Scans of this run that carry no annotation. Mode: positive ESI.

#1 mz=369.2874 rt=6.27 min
pk 60.9027 15, pk 91.9026 13, pk 109.0974 8,
pk 114.1520 13, pk 116.0357 18, pk 119.0473 15,
pk 208.2645 9, pk 242.9757 14, pk 280.8428 8,
pk 285.1772 10, pk 288.1933 7, pk 288.3047 9,
pk 298.1703 11, pk 314.1001 13, pk 324.3115 10,
pk 324.3365 10, pk 350.3291 7, pk 366.4397 6,
pk 369.2838 100

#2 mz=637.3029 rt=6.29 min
pk 95.0539 9, pk 117.0575 10, pk 147.0874 9,
pk 241.0519 11, pk 254.2030 10, pk 311.2842 10,
pk 313.2515 9, pk 337.0142 49, pk 337.2793 10,
pk 339.2720 13, pk 389.2481 9, pk 393.0723 32,
pk 394.0795 23, pk 414.0424 9, pk 469.1016 13,
pk 470.1063 13, pk 525.1739 50, pk 526.1729 10,
pk 581.2407 100, pk 582.2379 42, pk 583.2426 12,
pk 584.2528 11

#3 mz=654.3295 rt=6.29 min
pk 125.0395 6, pk 147.1073 6, pk 219.1659 5,
pk 225.0503 5, pk 283.0928 6, pk 304.2427 6,
pk 337.0099 10, pk 393.0764 12, pk 449.1386 6,
pk 471.1209 5, pk 503.3514 5, pk 525.1767 29,
pk 525.2515 6, pk 550.9305 6, pk 581.2381 100,
pk 582.2410 36, pk 583.2361 11, pk 591.1753 5,
pk 637.3026 64, pk 637.3721 9, pk 638.3034 33,
pk 639.3073 7

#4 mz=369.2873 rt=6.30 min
pk 110.0737 41, pk 123.0839 38, pk 144.1082 34,
pk 175.0302 27, pk 202.0764 31, pk 213.1446 30,
pk 241.1754 25, pk 296.3296 16, pk 309.1762 16,
pk 324.3114 54, pk 325.3176 25, pk 358.6647 15,
pk 365.3597 15, pk 367.0107 21, pk 367.2545 20,
pk 367.3917 25, pk 369.2878 100

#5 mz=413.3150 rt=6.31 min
pk 119.0691 10, pk 125.0307 12, pk 152.9939 5,
pk 165.1440 12, pk 282.2706 14, pk 285.0095 11,
pk 297.2647 9, pk 349.2621 13, pk 358.4014 12,
pk 397.4055 10, pk 410.3576 7, pk 413.3144 100

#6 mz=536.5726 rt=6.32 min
pk 58.9441 9, pk 118.0536 11, pk 172.1487 10,
pk 184.8792 11, pk 240.2467 10, pk 254.2380 12,
pk 254.2634 11, pk 255.2153 9, pk 272.2637 9,
pk 282.2650 39, pk 283.2673 17, pk 283.3003 9,
pk 284.2773 13, pk 284.3084 10, pk 285.2780 9,
pk 298.2963 10, pk 299.2941 13, pk 310.2855 10,
pk 365.1357 10, pk 454.1125 11, pk 492.5499 14,
pk 536.5731 100

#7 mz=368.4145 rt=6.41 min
pk 94.0309 14, pk 116.0184 11, pk 121.0691 9,
pk 140.0483 9, pk 173.1046 5, pk 189.0629 12,
pk 189.1449 13, pk 214.0772 13, pk 215.0965 8,
pk 229.1517 13, pk 249.1596 9, pk 257.2486 10,
pk 279.0862 9, pk 305.2628 8, pk 310.1814 5,
pk 312.3055 14, pk 321.1576 9, pk 324.3148 11,
pk 348.9794 12, pk 368.4137 100

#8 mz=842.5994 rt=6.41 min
pk 97.0613 5, pk 123.0617 5, pk 130.0288 5,
pk 139.1344 5, pk 146.9566 5, pk 165.1183 5,
pk 184.0502 100, pk 185.0538 12, pk 238.0423 5,
pk 311.2837 5, pk 659.5411 6, pk 660.5365 6,
pk 661.5401 9, pk 781.5050 7, pk 782.5707 10,
pk 783.5260 18, pk 783.5699 10, pk 784.5258 10,
pk 785.5432 13, pk 786.5334 10, pk 838.6735 5,
pk 842.5948 8

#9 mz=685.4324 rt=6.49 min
pk 117.0660 14, pk 151.0643 13, pk 239.0380 11,
pk 239.0617 12, pk 241.0640 12, pk 250.1522 11,
pk 255.2149 15, pk 263.1169 13, pk 269.2439 12,
pk 297.1341 13, pk 307.2528 11, pk 309.2563 12,
pk 397.2425 13, pk 416.2495 12, pk 497.2532 11,
pk 552.3460 14, pk 604.4241 11, pk 604.4680 12,
pk 609.3851 11, pk 681.3465 11, pk 681.5560 15,
pk 685.4343 100

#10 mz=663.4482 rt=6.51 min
pk 87.0087 14, pk 117.0574 12, pk 139.0594 10,
pk 156.9465 14, pk 204.1188 15, pk 225.0583 17,
pk 277.1134 11, pk 284.2576 16, pk 439.1946 17,
pk 495.2549 19, pk 537.2971 11, pk 549.3367 20,
pk 551.3171 19, pk 552.3383 15, pk 601.4343 14,
pk 607.3798 14, pk 625.1797 11, pk 659.3366 12,
pk 660.3240 34, pk 661.3354 12, pk 661.4570 100,
pk 663.4529 16

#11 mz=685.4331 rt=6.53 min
pk 121.0299 15, pk 169.0273 13, pk 173.1231 11,
pk 201.1420 11, pk 223.0416 10, pk 225.0265 9,
pk 241.0551 16, pk 250.1714 12, pk 283.2535 12,
pk 299.0429 10, pk 299.2802 10, pk 323.2777 9,
pk 431.0785 16, pk 495.2758 22, pk 496.2725 10,
pk 538.4734 11, pk 553.3383 12, pk 589.4367 10,
pk 611.3160 13, pk 629.2681 12, pk 681.4512 10,
pk 685.4305 100

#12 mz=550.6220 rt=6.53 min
pk 90.9348 14, pk 113.0985 12, pk 133.0552 13,
pk 149.0405 9, pk 155.0197 10, pk 157.0788 12,
pk 237.0773 9, pk 256.2390 10, pk 266.2663 10,
pk 280.2834 12, pk 282.2606 10, pk 296.3126 12,
pk 298.2943 11, pk 298.3350 20, pk 305.1242 12,
pk 310.3029 12, pk 385.3515 8, pk 504.4449 11,
pk 508.5296 9, pk 534.5458 9, pk 548.6003 8,
pk 550.6226 100

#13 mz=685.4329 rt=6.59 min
pk 87.0051 9, pk 115.0396 8, pk 133.0620 9,
pk 155.0692 7, pk 176.1208 8, pk 241.0505 7,
pk 271.2082 8, pk 311.1718 9, pk 315.7864 7,
pk 373.9479 8, pk 439.2061 7, pk 440.2065 7,
pk 497.2652 7, pk 552.3346 11, pk 553.3475 7,
pk 610.3900 7, pk 617.6034 8, pk 620.5117 7,
pk 629.2377 7, pk 665.4495 12, pk 670.1592 7,
pk 685.4332 100

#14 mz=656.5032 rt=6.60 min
pk 133.0361 12, pk 133.0574 12, pk 137.0316 15,
pk 151.0499 14, pk 156.0760 11, pk 197.0613 20,
pk 198.0717 12, pk 207.0408 16, pk 225.0575 100,
pk 226.0621 12, pk 227.1788 12, pk 243.0692 12,
pk 283.2516 13, pk 283.7119 13, pk 311.2771 12,
pk 337.1897 11, pk 355.1924 12, pk 381.2995 11,
pk 393.0798 13, pk 615.2885 13, pk 637.3060 33,
pk 638.3101 12

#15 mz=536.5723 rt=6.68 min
pk 109.0703 4, pk 177.0719 4, pk 186.1300 4,
pk 222.9671 4, pk 233.0990 4, pk 253.9271 4,
pk 271.2995 4, pk 281.2774 4, pk 282.2598 22,
pk 283.2684 5, pk 284.2796 12, pk 285.3213 4,
pk 300.2943 6, pk 308.0932 4, pk 328.2937 4,
pk 355.1940 4, pk 492.4213 4, pk 506.2496 4,
pk 520.5765 4, pk 534.5559 4, pk 534.5837 7,
pk 536.5709 100

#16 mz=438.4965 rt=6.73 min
pk 97.0673 4, pk 130.9922 5, pk 142.8247 5,
pk 162.9718 5, pk 184.1123 5, pk 186.1982 5,
pk 188.0312 6, pk 206.1926 3, pk 214.2312 4,
pk 242.2629 7, pk 243.2735 5, pk 244.2513 4,
pk 270.2959 6, pk 271.1104 4, pk 299.2082 3,
pk 334.7447 5, pk 337.1642 5, pk 352.4201 4,
pk 373.2530 3, pk 378.9202 4, pk 396.2613 4,
pk 438.4959 100

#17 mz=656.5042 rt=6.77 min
pk 75.9667 6, pk 93.0346 5, pk 118.0565 5,
pk 133.0346 5, pk 153.0625 5, pk 163.0501 8,
pk 179.0457 16, pk 180.0501 6, pk 185.1412 5,
pk 189.0317 13, pk 190.0290 5, pk 197.0589 9,
pk 207.0437 25, pk 225.0567 100, pk 225.0919 5,
pk 226.0623 12, pk 243.0689 25, pk 264.1045 6,
pk 265.1075 5, pk 282.1332 6, pk 284.2476 5,
pk 355.2007 10

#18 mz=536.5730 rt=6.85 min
pk 95.0442 5, pk 113.0668 5, pk 117.0575 5,
pk 165.0293 4, pk 169.0429 5, pk 184.0664 4,
pk 259.1657 4, pk 270.3000 5, pk 271.2936 4,
pk 282.2693 15, pk 284.2782 9, pk 285.2802 4,
pk 299.2906 4, pk 310.3416 5, pk 340.3510 4,
pk 340.3803 4, pk 468.2991 5, pk 494.5993 4,
pk 518.5984 5, pk 520.5620 4, pk 534.5626 6,
pk 536.5741 100

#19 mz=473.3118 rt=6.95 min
pk 249.0496 45, pk 249.0849 6, pk 250.0522 6,
pk 305.1172 75, pk 305.1682 4, pk 306.1198 17,
pk 361.1831 100, pk 362.1851 24, pk 417.2459 24,
pk 418.2482 5, pk 419.2522 5

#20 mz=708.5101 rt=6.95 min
pk 136.0884 12, pk 157.0913 14, pk 184.0493 91,
pk 185.0535 13, pk 341.2946 13, pk 371.6951 12,
pk 495.2636 43, pk 496.2565 18, pk 551.3267 81,
pk 552.3292 40, pk 553.3241 20, pk 607.3877 100,
pk 607.4622 15, pk 608.3958 22, pk 609.3954 12,
pk 621.2703 13, pk 641.5024 14, pk 642.5148 16,
pk 663.4493 79, pk 664.4510 25, pk 705.5081 16,
pk 706.5245 16

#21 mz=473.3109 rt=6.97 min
pk 103.0459 6, pk 146.9070 6, pk 173.0244 6,
pk 229.0854 5, pk 230.2332 5, pk 249.0511 52,
pk 250.0541 5, pk 251.0526 10, pk 288.9493 7,
pk 294.9857 7, pk 296.3531 5, pk 297.0208 5,
pk 304.9084 6, pk 305.1161 59, pk 306.1190 15,
pk 361.1811 100, pk 362.1871 32, pk 362.2309 5,
pk 366.2412 6, pk 417.2457 17, pk 418.2523 6,
pk 419.2520 6

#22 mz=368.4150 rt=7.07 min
pk 96.0472 9, pk 110.0174 16, pk 137.1016 13,
pk 148.0566 11, pk 162.0845 12, pk 213.0895 8,
pk 224.8297 12, pk 230.1190 14, pk 238.2297 12,
pk 252.7752 10, pk 282.2973 8, pk 286.6867 8,
pk 324.3172 18, pk 325.3183 10, pk 327.2000 8,
pk 334.3371 9, pk 340.2519 10, pk 352.3520 17,
pk 353.3497 19, pk 366.1734 13, pk 366.3599 10,
pk 368.4142 100

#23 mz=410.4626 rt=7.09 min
pk 79.0555 9, pk 85.0757 7, pk 96.0123 12,
pk 97.0616 8, pk 109.0686 12, pk 127.0803 9,
pk 134.0688 7, pk 148.0545 12, pk 159.1291 7,
pk 176.0447 10, pk 186.1998 8, pk 214.2304 10,
pk 240.2536 7, pk 242.2701 9, pk 270.3256 11,
pk 273.1538 7, pk 291.7756 8, pk 316.1158 7,
pk 330.1379 8, pk 353.1896 8, pk 371.7262 7,
pk 410.4633 100

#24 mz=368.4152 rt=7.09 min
pk 95.0521 8, pk 130.0314 5, pk 159.9428 9,
pk 174.1006 5, pk 187.1002 5, pk 202.1022 7,
pk 213.0928 6, pk 219.8762 6, pk 231.1248 6,
pk 254.1148 6, pk 265.1241 6, pk 282.3045 7,
pk 286.2262 5, pk 306.1361 5, pk 312.3134 6,
pk 314.6788 8, pk 324.3192 6, pk 325.3117 5,
pk 330.1704 5, pk 352.3482 11, pk 353.3428 11,
pk 368.4138 100

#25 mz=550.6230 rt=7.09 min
pk 107.0151 10, pk 127.1162 8, pk 142.1389 12,
pk 149.0331 9, pk 150.0669 10, pk 163.0925 11,
pk 177.0671 8, pk 184.8659 12, pk 210.1312 8,
pk 268.2832 10, pk 270.3000 10, pk 271.2961 8,
pk 283.2640 10, pk 284.9898 9, pk 285.0112 9,
pk 291.9624 8, pk 298.3391 12, pk 300.2686 8,
pk 419.2209 8, pk 505.2586 8, pk 516.1980 8,
pk 550.6237 100

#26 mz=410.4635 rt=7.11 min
pk 109.0709 18, pk 109.0956 6, pk 110.0698 4,
pk 123.0929 5, pk 126.0468 6, pk 159.1366 5,
pk 176.0473 4, pk 187.2035 2, pk 210.0274 5,
pk 213.0695 5, pk 214.2395 4, pk 242.1122 3,
pk 264.2573 5, pk 298.3321 4, pk 309.8903 3,
pk 325.1539 4, pk 341.0303 4, pk 365.1096 3,
pk 365.3642 4, pk 410.4632 100

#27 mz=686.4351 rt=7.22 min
pk 103.0037 13, pk 164.0522 14, pk 173.1309 10,
pk 177.1144 11, pk 203.1574 10, pk 205.0975 12,
pk 223.0386 13, pk 241.0858 10, pk 298.2698 13,
pk 306.8699 9, pk 356.0678 9, pk 359.0193 10,
pk 366.8622 12, pk 396.3875 9, pk 441.2041 11,
pk 451.2405 12, pk 488.4244 12, pk 515.3663 10,
pk 552.3243 11, pk 554.3420 13, pk 666.4771 12,
pk 686.4353 100

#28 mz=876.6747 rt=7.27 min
pk 102.0592 7, pk 104.0708 7, pk 124.9720 7,
pk 146.9525 9, pk 184.0514 100, pk 184.0935 6,
pk 338.0876 6, pk 492.3803 8, pk 601.5204 8,
pk 603.5269 11, pk 604.5262 8, pk 749.5033 10,
pk 750.5093 7, pk 757.5471 6, pk 808.5779 11,
pk 809.5908 6, pk 817.5943 6, pk 819.6146 7,
pk 860.3818 6, pk 872.6320 6, pk 874.6437 9,
pk 876.6723 7

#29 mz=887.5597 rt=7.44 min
pk 163.1239 16, pk 267.2526 14, pk 268.1686 15,
pk 283.0042 51, pk 284.0032 25, pk 341.2908 38,
pk 342.3009 13, pk 363.2915 21, pk 504.3396 27,
pk 525.7571 14, pk 579.2583 14, pk 627.5284 100,
pk 628.5364 45, pk 629.5375 31, pk 630.5518 20,
pk 681.4993 15, pk 683.4708 13, pk 697.5119 13,
pk 714.2861 16, pk 735.4747 14, pk 781.6407 13,
pk 808.5682 14

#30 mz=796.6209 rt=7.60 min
pk 122.0250 11, pk 143.0884 24, pk 184.0504 100,
pk 185.0563 12, pk 192.0436 12, pk 194.9808 11,
pk 197.2025 13, pk 219.1512 14, pk 316.9251 11,
pk 341.2941 11, pk 345.8745 16, pk 388.0136 13,
pk 443.1396 14, pk 496.8564 14, pk 523.9221 14,
pk 533.2778 10, pk 570.8685 10, pk 590.8757 15,
pk 641.9778 11, pk 686.7650 12, pk 736.5107 12,
pk 794.6045 13

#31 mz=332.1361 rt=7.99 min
pk 97.0320 14, pk 104.9986 44, pk 106.0082 13,
pk 136.8991 11, pk 149.0349 100, pk 150.0398 10,
pk 156.8521 8, pk 175.0065 11, pk 187.9547 11,
pk 193.0119 14, pk 204.8898 12, pk 255.9494 9,
pk 260.8196 13, pk 305.1207 7, pk 308.8792 9

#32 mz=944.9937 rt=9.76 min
pk 219.0480 32, pk 280.9958 23, pk 363.3482 42,
pk 392.8803 31, pk 426.8454 24, pk 516.9421 24,
pk 543.8651 22, pk 558.9238 27, pk 565.0172 24,
pk 604.8838 21, pk 650.7105 20, pk 753.5858 27,
pk 755.7210 22, pk 762.6547 32, pk 782.8749 32,
pk 792.8348 29, pk 851.1938 23, pk 866.7086 27,
pk 874.3334 23, pk 885.8094 22, pk 926.5528 22,
pk 944.9818 100

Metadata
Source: Homo sapiens
Acquired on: maXis
Sample: method: C18 reversed-phase, positive ESI, maXis qTOF; material: mouth rinse
Project: Cross Sectional CF Sputum Samples
